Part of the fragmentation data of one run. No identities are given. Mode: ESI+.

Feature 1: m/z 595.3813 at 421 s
Peak m/z|Rel. Int.
595.381|100
592.373|8
592.874|5
133.091|5
89.063|3
593.379|3
177.119|3
247.215|3
451.248|2
407.219|2
144.083|2
495.278|2
166.097|2
121.069|2

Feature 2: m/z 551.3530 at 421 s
Peak m/z|Rel. Int.
551.354|100
548.343|10
548.848|7
549.349|4
133.091|4
89.063|3
451.247|2
247.214|2
407.220|2
177.119|2
121.069|2
495.275|1
257.175|1
144.083|1

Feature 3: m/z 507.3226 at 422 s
Peak m/z|Rel. Int.
507.324|100
504.314|13
504.819|10
133.090|8
505.321|7
89.063|4
177.118|4
451.245|3
495.276|3
504.369|2
85.104|2
247.216|2
407.220|2
121.069|2

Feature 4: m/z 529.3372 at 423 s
Peak m/z|Rel. Int.
529.338|100
526.330|12
526.832|8
527.333|7
526.662|6
133.090|5
526.995|5
89.062|4
247.215|3
177.119|3
121.069|3
233.085|2
451.246|2
407.222|2

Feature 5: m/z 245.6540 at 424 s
Peak m/z|Rel. Int.
225.141|100
161.138|53
207.132|50
206.131|46
159.122|41
135.120|39
173.137|39
149.137|38
216.134|35
119.089|35
109.105|34
121.105|34
163.035|30
133.107|27

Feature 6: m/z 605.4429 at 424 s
Peak m/z|Rel. Int.
605.444|100
602.228|2
603.393|1
602.384|1
133.090|1
603.232|1
89.062|1
602.888|1
319.234|1
365.150|1
177.118|1

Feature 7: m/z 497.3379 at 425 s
Peak m/z|Rel. Int.
497.338|100
155.016|12
494.329|10
494.833|9
449.274|8
481.397|8
495.329|6
133.091|5
241.225|4
89.062|3
98.988|3
177.118|3
482.401|2
431.265|2

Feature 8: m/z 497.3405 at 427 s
Peak m/z|Rel. Int.
497.341|100
494.332|14
494.834|10
155.017|8
481.399|8
495.335|6
133.091|4
241.225|4
89.063|3
98.988|3
177.119|2
482.401|2
479.383|2
144.083|2

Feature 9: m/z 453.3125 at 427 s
Peak m/z|Rel. Int.
453.312|100
450.304|35
450.805|25
451.306|9
241.226|6
89.064|6
133.090|6
277.108|4
428.289|3
251.091|3
177.118|3
233.077|2
451.805|2
339.234|2

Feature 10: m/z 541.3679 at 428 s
Peak m/z|Rel. Int.
541.369|100
538.359|10
538.863|7
241.226|4
133.091|4
539.358|3
89.064|2
177.119|2
144.082|1
539.673|1
333.202|1
166.096|1
539.862|1
85.104|1

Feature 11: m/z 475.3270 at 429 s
Peak m/z|Rel. Int.
473.365|100
475.327|72
472.317|14
472.819|11
165.098|4
89.064|2
133.090|2
177.119|1
251.090|1
144.083|1

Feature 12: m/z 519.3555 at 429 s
Peak m/z|Rel. Int.
519.355|100
517.393|61
516.347|10
516.848|8
133.091|3
89.063|2
177.119|2
517.851|1
144.082|1
333.202|1
85.104|1
166.097|1
277.108|1
251.089|1

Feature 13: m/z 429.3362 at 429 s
Peak m/z|Rel. Int.
429.337|100
339.235|15
357.246|10
358.250|5
340.237|5
251.091|3
277.106|3
375.257|2
406.276|2
321.223|2
207.061|2
151.082|2
233.080|2
133.091|2

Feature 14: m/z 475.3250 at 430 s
Peak m/z|Rel. Int.
475.326|100
473.363|88
472.316|24
472.819|15
165.097|5
133.090|4
89.063|3
177.118|2
251.089|2
450.304|2
144.083|2
277.107|2
207.063|2
233.079|1

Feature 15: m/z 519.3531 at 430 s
Peak m/z|Rel. Int.
519.354|100
517.391|55
516.345|11
516.847|8
133.091|3
89.063|3
144.082|2
177.120|2
333.200|1
479.370|1
166.097|1
85.104|1
494.328|1
289.173|1

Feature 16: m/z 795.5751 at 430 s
Peak m/z|Rel. Int.
795.576|100
793.559|2
133.090|1

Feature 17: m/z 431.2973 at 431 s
Peak m/z|Rel. Int.
429.336|100
431.297|34
428.289|30
428.790|26
251.090|5
277.108|3
89.063|3
406.274|3
133.091|3
207.061|3
233.079|2
339.231|2
429.792|2
321.130|2

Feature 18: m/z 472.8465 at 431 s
Peak m/z|Rel. Int.
133.090|100
89.063|89
339.235|76
177.117|76
357.244|66
251.088|57
277.106|57
450.307|57
471.313|37
144.082|33
333.200|30
207.062|26
375.214|25
375.258|25

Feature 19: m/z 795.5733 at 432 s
Peak m/z|Rel. Int.
795.574|100
793.557|1

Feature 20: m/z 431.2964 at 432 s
Peak m/z|Rel. Int.
429.334|100
431.296|71
428.287|58
428.790|54
251.089|9
277.107|8
406.273|6
207.061|5
233.078|5
429.791|4
406.776|4
89.063|4
321.134|3
409.189|3

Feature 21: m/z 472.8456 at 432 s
Peak m/z|Rel. Int.
133.090|100
89.063|79
177.118|39
471.344|38
450.303|37
277.104|33
251.089|29
233.078|27
333.201|19
85.105|19
357.246|18
144.083|18
207.062|17
339.234|15

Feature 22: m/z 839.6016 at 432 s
Peak m/z|Rel. Int.
839.602|100
133.090|1
837.586|1
836.652|1

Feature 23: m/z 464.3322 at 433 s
Peak m/z|Rel. Int.
133.090|100
89.062|91
177.118|46
433.206|40
165.097|40
251.089|39
415.196|33
333.201|32
85.104|30
439.278|30
207.060|27
277.103|27
289.171|18
71.089|17

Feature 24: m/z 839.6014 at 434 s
Peak m/z|Rel. Int.
839.601|100
837.585|1
133.090|1

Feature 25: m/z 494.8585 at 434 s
Peak m/z|Rel. Int.
133.090|100
89.062|96
155.016|67
177.118|62
277.106|41
333.198|32
251.090|30
85.104|29
492.316|29
144.082|27
472.312|26
289.170|23
318.218|23
207.060|22

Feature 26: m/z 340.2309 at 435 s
Peak m/z|Rel. Int.
340.231|100
251.089|31
277.105|22
207.061|20
233.077|15
318.218|13
163.034|11
183.085|10
321.134|8
189.050|8
161.069|8
181.044|7
227.113|7
105.037|7

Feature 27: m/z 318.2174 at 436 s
Peak m/z|Rel. Int.
318.218|100
251.089|34
207.062|31
233.078|23
277.105|23
163.034|16
296.205|14
161.072|14
189.051|12
205.098|10
225.073|10
183.085|9
227.112|8
150.069|8

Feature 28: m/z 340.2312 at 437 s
Peak m/z|Rel. Int.
340.232|100
251.089|30
277.106|22
207.062|19
233.077|18
318.217|13
321.133|8
105.036|8
163.033|8
181.044|8
161.070|7
189.051|7
183.085|7
163.081|7

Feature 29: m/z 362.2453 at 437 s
Peak m/z|Rel. Int.
362.246|100
251.089|26
277.106|20
233.078|17
207.062|16
340.232|11
321.134|7
161.072|7
340.732|6
163.033|6
183.085|6
181.044|5
189.051|5
205.098|4

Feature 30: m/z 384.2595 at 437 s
Peak m/z|Rel. Int.
384.260|100
251.090|21
277.106|14
207.060|13
362.245|10
233.078|9
321.133|6
163.033|6
161.068|5
189.051|5
365.164|5
181.045|4
362.747|4
227.113|3

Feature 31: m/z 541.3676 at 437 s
Peak m/z|Rel. Int.
541.367|100
538.357|15
538.860|11
133.090|4
539.362|4
89.063|3
177.119|2
144.082|1
539.860|1
333.200|1
166.095|1
487.378|1
296.202|1
289.173|1

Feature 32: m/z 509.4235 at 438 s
Peak m/z|Rel. Int.
89.063|100
133.090|97
177.118|42
85.104|22
507.348|18
362.247|17
333.203|15
71.089|15
274.191|14
296.203|14
483.307|12
289.173|11
251.088|11
377.231|10

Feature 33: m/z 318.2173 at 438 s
Peak m/z|Rel. Int.
318.217|100
251.089|39
207.060|31
233.078|31
277.107|28
161.071|18
163.034|15
205.098|13
183.084|13
189.049|13
296.204|12
181.045|12
150.068|9
149.065|8

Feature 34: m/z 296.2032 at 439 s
Peak m/z|Rel. Int.
296.204|100
251.089|62
207.061|45
277.106|34
233.077|33
161.070|27
163.034|22
205.099|20
183.084|19
181.044|18
189.050|15
145.022|11
225.075|10
141.132|10

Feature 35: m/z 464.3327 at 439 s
Peak m/z|Rel. Int.
165.097|100
133.090|85
89.063|70
177.118|34
318.217|33
85.104|23
333.202|13
373.240|13
355.229|12
296.204|12
71.088|12
166.099|12
289.173|11
252.176|11

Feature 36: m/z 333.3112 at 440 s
Peak m/z|Rel. Int.
149.065|100
89.063|67
151.102|59
71.088|56
85.104|56
207.059|52
163.033|49
133.090|34
275.200|32
251.092|31
105.036|24
301.216|21
293.213|21
331.226|19

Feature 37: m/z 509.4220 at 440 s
Peak m/z|Rel. Int.
133.090|100
89.062|80
177.117|37
85.104|23
274.191|17
362.246|17
340.233|15
296.203|14
71.088|12
251.087|10
362.746|10
483.307|10
318.216|9
483.809|8

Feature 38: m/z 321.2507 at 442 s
Peak m/z|Rel. Int.
318.719|100
321.253|77
251.088|51
207.061|37
319.219|35
163.033|32
233.080|32
277.105|28
205.098|17
296.703|16
161.070|16
318.219|15
189.052|14
227.111|14

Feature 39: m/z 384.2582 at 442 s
Peak m/z|Rel. Int.
384.260|100
251.088|19
277.104|12
207.061|12
233.078|11
362.244|10
321.132|7
355.229|7
373.238|5
183.084|5
362.748|5
163.032|4
365.161|4
189.051|4

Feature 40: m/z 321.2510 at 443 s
Peak m/z|Rel. Int.
318.719|100
251.089|53
207.061|49
319.219|45
233.078|42
163.034|32
277.106|24
181.044|20
296.705|17
252.091|16
278.111|14
89.026|13
321.254|13
161.071|13

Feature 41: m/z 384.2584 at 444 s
Peak m/z|Rel. Int.
384.259|100
251.088|22
277.105|14
362.244|14
207.061|12
233.077|12
321.134|6
365.160|5
161.069|5
163.033|5
293.154|5
362.746|4
225.070|4
181.044|4

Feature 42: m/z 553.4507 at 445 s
Peak m/z|Rel. Int.
340.231|100
133.090|87
89.063|60
340.733|41
177.118|35
85.104|14
318.216|14
296.205|12
341.234|10
504.350|8
71.088|8
183.218|8
362.247|7
371.242|7

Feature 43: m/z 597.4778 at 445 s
Peak m/z|Rel. Int.
133.090|100
384.259|90
89.062|77
177.118|48
384.761|31
362.246|17
183.217|15
85.104|14
340.229|14
548.375|12
318.217|12
385.263|11
531.404|11
362.747|10

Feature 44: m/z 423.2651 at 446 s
Peak m/z|Rel. Int.
180.996|100
153.000|46
162.984|34
199.007|16
134.988|11
181.999|5
237.060|5
89.062|2
154.003|2
163.987|1
255.072|1
274.189|1
311.136|1
133.090|1

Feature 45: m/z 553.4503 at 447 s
Peak m/z|Rel. Int.
340.231|100
133.090|89
89.062|65
340.733|36
177.118|31
318.218|20
296.204|13
85.104|13
341.234|9
371.242|8
318.721|8
183.217|7
113.137|7
362.248|7

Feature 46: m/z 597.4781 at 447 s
Peak m/z|Rel. Int.
133.090|100
89.063|76
384.258|62
177.118|38
384.760|25
318.218|15
85.104|14
362.244|13
548.373|12
531.405|10
340.230|10
183.217|10
505.385|9
594.405|8

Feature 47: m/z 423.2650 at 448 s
Peak m/z|Rel. Int.
180.996|100
153.000|43
162.984|32
199.007|14
134.988|10
237.060|4
181.999|4
154.003|2
311.136|2
163.987|1
133.090|1
89.062|1
255.072|1
183.000|1

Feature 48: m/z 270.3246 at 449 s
Peak m/z|Rel. Int.
228.986|100
210.975|78
192.964|40
257.053|32
270.325|23
267.041|23
226.971|21
174.952|20
208.959|13
182.978|13
190.970|12
244.981|12
154.946|12
200.990|12

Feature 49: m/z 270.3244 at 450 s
Peak m/z|Rel. Int.
228.986|100
210.975|71
192.965|39
257.055|27
270.325|23
267.039|21
161.070|18
226.971|17
251.090|17
174.953|17
207.061|14
154.948|13
163.033|13
246.999|12

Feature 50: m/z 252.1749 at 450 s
Peak m/z|Rel. Int.
207.062|100
163.033|84
161.069|75
181.044|64
139.056|56
233.077|45
189.050|42
145.023|34
126.048|30
148.062|30
252.174|29
100.994|28
137.017|28
119.004|22

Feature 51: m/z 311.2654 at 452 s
Peak m/z|Rel. Int.
311.265|100
149.065|24
105.036|12
107.088|5
93.072|5
109.103|5
123.121|5
135.120|4
215.031|4
95.089|4
159.120|3
191.086|3

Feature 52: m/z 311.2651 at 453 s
Peak m/z|Rel. Int.
311.266|100
149.063|44
105.036|19
145.103|5
97.992|4
95.087|4
123.121|4

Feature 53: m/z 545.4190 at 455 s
Peak m/z|Rel. Int.
545.418|100
543.403|2
487.375|1
503.341|1

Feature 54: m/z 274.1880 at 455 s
Peak m/z|Rel. Int.
207.060|100
274.189|84
161.070|82
183.083|80
163.032|79
251.087|78
233.077|59
181.044|45
139.055|40
189.049|40
148.062|35
119.006|29
225.070|28
126.048|20

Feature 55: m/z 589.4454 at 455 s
Peak m/z|Rel. Int.
589.446|100
587.429|2
547.370|1
409.361|1

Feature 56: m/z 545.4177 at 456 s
Peak m/z|Rel. Int.
545.418|100
543.401|2
503.343|1
487.375|1

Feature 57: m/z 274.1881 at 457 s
Peak m/z|Rel. Int.
207.060|100
161.069|84
274.187|75
251.087|73
163.032|68
183.084|61
181.042|42
233.077|32
139.056|30
189.050|29
148.061|26
145.020|22
126.047|20
119.005|19

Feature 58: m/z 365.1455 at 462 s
Peak m/z|Rel. Int.
365.145|100
243.101|8
245.080|7
133.106|6
335.194|6
105.036|6
145.105|5
251.090|5
294.285|5
177.012|5
363.310|4
95.087|4
98.979|4

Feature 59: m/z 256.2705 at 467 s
Peak m/z|Rel. Int.
256.271|100
102.093|12
88.078|9
116.109|4
74.061|3
251.090|3

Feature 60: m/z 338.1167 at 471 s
Peak m/z|Rel. Int.
338.119|100
177.011|44
98.979|41
159.001|38
147.119|35
133.106|21
311.195|21
215.026|16
145.107|14
83.088|14

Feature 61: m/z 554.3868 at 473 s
Peak m/z|Rel. Int.
554.387|100
551.384|3
551.879|2
552.379|2
133.088|1
117.094|1
89.060|1
551.456|1
175.138|1
552.449|1
177.115|1
337.117|1
327.209|1
441.332|1

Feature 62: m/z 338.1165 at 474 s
Peak m/z|Rel. Int.
338.117|100
116.989|60
98.978|44
311.199|26
195.024|25
158.999|24
145.101|24
329.207|15
177.012|14
110.977|14

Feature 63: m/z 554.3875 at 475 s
Peak m/z|Rel. Int.
554.387|100
551.390|5
552.386|2
133.088|2
551.876|1
389.258|1
117.094|1
552.451|1
313.207|1
447.302|1
551.300|1
327.212|1
131.074|1
89.062|1

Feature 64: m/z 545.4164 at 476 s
Peak m/z|Rel. Int.
545.416|100
337.114|2
543.392|1
117.094|1
389.262|1

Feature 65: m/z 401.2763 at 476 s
Peak m/z|Rel. Int.
399.317|100
401.276|44
311.302|26
312.308|7
215.030|4
95.087|4

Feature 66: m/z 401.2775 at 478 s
Peak m/z|Rel. Int.
399.319|100
311.303|26
401.276|11
312.306|6
251.087|6
121.104|6
399.256|5
135.119|4
161.032|4
398.313|3
149.061|3

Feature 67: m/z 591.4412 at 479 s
Peak m/z|Rel. Int.
411.372|100
589.443|94
412.376|33
591.448|6
413.378|4
429.384|4
81.072|2
393.363|1
157.103|1
430.386|1
554.382|1

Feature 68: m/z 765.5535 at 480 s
Peak m/z|Rel. Int.
765.553|100
449.315|25
450.319|8
763.526|3
762.555|2
337.117|2
762.483|2
338.120|1
411.369|1
763.000|1
764.016|1
406.311|1
451.321|1
762.442|1

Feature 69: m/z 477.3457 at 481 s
Peak m/z|Rel. Int.
477.345|100
307.117|41
363.182|37
251.052|34
475.319|15
364.183|7
308.116|7
474.314|6
252.054|5
416.362|4
419.244|4
165.093|4
337.214|4
161.132|3

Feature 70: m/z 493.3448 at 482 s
Peak m/z|Rel. Int.
493.340|100
491.344|25
449.313|16
439.205|13
450.318|10
441.222|8
490.399|4
363.179|4
133.089|4
383.137|3
385.152|3
339.226|3
468.320|3
440.209|2

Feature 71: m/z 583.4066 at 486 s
Peak m/z|Rel. Int.
583.407|100
581.403|2
580.396|1
581.457|1
267.162|1
177.116|1
580.897|1
89.062|1
117.094|1
558.024|1

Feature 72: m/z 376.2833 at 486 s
Peak m/z|Rel. Int.
339.228|100
357.239|37
149.016|20
223.051|16
321.217|14
340.232|13
167.025|13
358.245|11
131.005|11
244.156|7
112.029|6
149.062|6
81.072|6
107.087|5

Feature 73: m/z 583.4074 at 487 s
Peak m/z|Rel. Int.
583.407|100
580.401|1
581.392|1
175.136|1
133.087|1
580.893|1
117.094|1
581.347|1
581.305|1
389.262|1

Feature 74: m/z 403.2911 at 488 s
Peak m/z|Rel. Int.
403.292|100
400.321|10
401.326|7
383.337|6
401.401|5
339.223|4
135.118|4

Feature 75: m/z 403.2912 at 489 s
Peak m/z|Rel. Int.
403.291|100
400.323|18
401.324|6
337.109|4
337.210|4
95.087|4

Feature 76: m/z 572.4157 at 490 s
Peak m/z|Rel. Int.
569.416|100
570.419|35
337.112|20
117.093|17
447.303|16
389.256|15
505.342|14
261.116|13
365.143|10
569.889|8
563.391|7
313.209|6
175.138|6
369.366|6

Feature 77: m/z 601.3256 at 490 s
Peak m/z|Rel. Int.
601.326|100
315.104|40
259.040|16
545.262|16
179.072|15
527.251|14
499.255|11
471.186|9
316.108|6
501.270|5
528.253|5
546.265|5
443.189|3
599.427|3

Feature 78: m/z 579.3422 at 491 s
Peak m/z|Rel. Int.
263.001|100
180.993|51
235.006|38
244.989|22
319.066|15
237.058|11
264.003|9
162.983|9
219.009|8
152.999|7
216.994|7
199.005|7
449.201|7
293.124|6

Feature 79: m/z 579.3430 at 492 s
Peak m/z|Rel. Int.
263.001|100
180.993|47
235.006|34
244.990|19
319.065|14
219.010|9
264.004|9
162.982|8
237.058|8
449.205|8
199.004|8
216.994|7
152.998|7
375.129|6

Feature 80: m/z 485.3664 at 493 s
Peak m/z|Rel. Int.
485.369|100
483.405|37
482.295|3
482.382|2
426.230|1
441.246|1

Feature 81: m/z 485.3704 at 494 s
Peak m/z|Rel. Int.
485.369|100
483.406|28
482.290|2
483.313|2
482.336|1
443.325|1
468.390|1
401.174|1

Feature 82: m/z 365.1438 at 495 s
Peak m/z|Rel. Int.
365.144|100
363.380|6
243.102|5
226.953|4
105.035|4

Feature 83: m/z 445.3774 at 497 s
Peak m/z|Rel. Int.
443.343|100
165.095|36
191.111|14
442.332|11
427.366|11
287.204|8
149.097|8
409.358|6
161.137|6
135.121|5
205.125|5
159.121|5
203.108|4
175.115|4

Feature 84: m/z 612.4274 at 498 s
Peak m/z|Rel. Int.
612.428|100
609.426|5
609.927|3
610.430|2
315.105|2
609.358|2
269.144|1
561.255|1
283.269|1
179.073|1
610.923|1
317.180|1
117.093|1
610.368|1

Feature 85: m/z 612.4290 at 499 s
Peak m/z|Rel. Int.
612.428|100
609.426|4
609.927|2
609.354|2
269.143|1
315.104|1
610.427|1
317.179|1
179.072|1
117.093|1
610.360|1
389.179|1
561.254|1
610.928|1

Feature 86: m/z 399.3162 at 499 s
Peak m/z|Rel. Int.
399.317|100
137.063|51
397.301|23
177.095|9
163.078|6
380.324|6
138.064|5
191.111|5
109.067|4
149.062|3
151.077|3

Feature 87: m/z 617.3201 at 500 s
Peak m/z|Rel. Int.
617.320|100
315.103|34
613.931|34
540.019|33
614.439|25
269.142|25
615.451|18
561.255|16
389.178|15
477.999|14
259.039|13
558.030|12
179.072|12
476.006|8

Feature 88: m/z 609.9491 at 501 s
Peak m/z|Rel. Int.
607.431|100
608.429|81
117.093|58
447.304|45
215.132|41
505.341|40
233.182|38
175.136|38
606.433|32
265.124|30
283.267|29
180.993|28
389.261|23
563.387|23

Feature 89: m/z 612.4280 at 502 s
Peak m/z|Rel. Int.
612.428|100
609.422|2
269.142|1
609.352|1
609.522|1
315.105|1
610.426|1
609.925|1
317.178|1
117.093|1
259.040|1
389.261|1
209.060|1
175.137|1

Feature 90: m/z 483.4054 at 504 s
Peak m/z|Rel. Int.
483.404|100
481.364|8
480.557|5
481.569|3
480.426|3
481.288|2
439.323|2
413.308|2
466.377|1
147.119|1
480.361|1

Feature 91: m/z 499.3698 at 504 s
Peak m/z|Rel. Int.
499.371|100
497.419|36
496.447|4
496.352|3
497.291|3
261.114|3
226.956|2
483.356|2
300.891|2
243.127|1
479.417|1
440.363|1
455.354|1

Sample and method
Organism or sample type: Homo sapiens
Mass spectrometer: impact
Run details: method: C18 RP-UHPLC, positive mode, Bruker Maxis Impact; material: Urine
Project: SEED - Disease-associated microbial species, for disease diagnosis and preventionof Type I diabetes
